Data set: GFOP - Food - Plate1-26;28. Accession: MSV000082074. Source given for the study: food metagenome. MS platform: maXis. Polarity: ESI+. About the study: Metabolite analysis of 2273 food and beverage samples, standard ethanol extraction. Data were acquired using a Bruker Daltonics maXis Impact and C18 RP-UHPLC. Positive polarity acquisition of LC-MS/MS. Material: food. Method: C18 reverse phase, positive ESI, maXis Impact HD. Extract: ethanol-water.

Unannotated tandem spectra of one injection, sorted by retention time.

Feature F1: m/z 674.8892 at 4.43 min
89.0617 ... 6245
133.0875 ... 10000
177.1137 ... 5869
261.1328 ... 2041
263.1399 ... 5771
305.1590 ... 1830
349.1864 ... 2411
393.2099 ... 3315
437.2375 ... 3660
481.2633 ... 2888

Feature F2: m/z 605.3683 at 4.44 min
86.0975 ... 6577
105.0679 ... 3079
173.1297 ... 4272
201.1251 ... 2469
216.0996 ... 10000
226.1569 ... 8398
245.1882 ... 3101
330.1463 ... 2576
340.2008 ... 2406
453.2888 ... 2450

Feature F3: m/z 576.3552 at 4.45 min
72.0826 ... 1404
86.0985 ... 2517
155.0818 ... 1611
185.1666 ... 7300
187.1093 ... 1169
213.1603 ... 2102
229.1560 ... 10000
230.1575 ... 1305
410.2362 ... 1019
441.7658 ... 1205

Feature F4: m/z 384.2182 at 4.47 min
86.0980 ... 842
104.1082 ... 2107
125.0012 ... 1494
184.0746 ... 10000
185.0772 ... 591
201.1497 ... 1235
384.2164 ... 956

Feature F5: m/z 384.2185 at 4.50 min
86.0986 ... 436
104.0922 ... 569
104.1084 ... 1949
125.0019 ... 1493
184.0750 ... 10000
185.0791 ... 754
201.1556 ... 1616
366.2067 ... 672
384.2178 ... 898

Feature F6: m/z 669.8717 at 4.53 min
86.0984 ... 2698
143.1185 ... 2423
226.1217 ... 3623
228.1373 ... 1501
244.0947 ... 2080
355.1637 ... 4924
454.2317 ... 4399
473.2791 ... 1820
567.3166 ... 2197
622.0310 ... 10000

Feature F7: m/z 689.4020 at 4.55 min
169.1341 ... 6172
181.0983 ... 1986
197.1308 ... 2241
199.1093 ... 2739
209.0938 ... 3191
227.1046 ... 2449
229.1566 ... 10000
280.1663 ... 2487
338.1389 ... 2961
689.4021 ... 2229

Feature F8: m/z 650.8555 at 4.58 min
155.0834 ... 1368
173.1307 ... 2064
183.1513 ... 1241
201.1253 ... 4102
230.1148 ... 10000
231.1181 ... 1154
300.1955 ... 2485
337.2267 ... 3674
365.2202 ... 2417
594.3222 ... 1063

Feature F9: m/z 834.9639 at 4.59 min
136.0764 ... 7144
181.0978 ... 3784
197.1281 ... 2477
229.1564 ... 6270
275.1052 ... 2073
292.1324 ... 10000
421.1756 ... 6836
624.8802 ... 3333
625.3865 ... 2235
834.9600 ... 6689

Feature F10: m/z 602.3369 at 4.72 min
86.0980 ... 2434
89.0614 ... 2947
101.0727 ... 2971
120.0826 ... 10000
133.0876 ... 4495
245.1900 ... 3716
293.1653 ... 2869
371.1946 ... 6143
403.1789 ... 6255
406.7101 ... 4722

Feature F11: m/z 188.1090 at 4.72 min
144.0829 ... 1534
145.0904 ... 10000
146.0937 ... 763
173.0853 ... 1333

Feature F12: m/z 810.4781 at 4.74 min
169.1349 ... 10000
197.1309 ... 5420
230.1166 ... 8359
258.1120 ... 7920
338.1382 ... 3909
342.2420 ... 4468
681.4229 ... 8843
681.9249 ... 4983
800.9669 ... 4290
810.4781 ... 6909
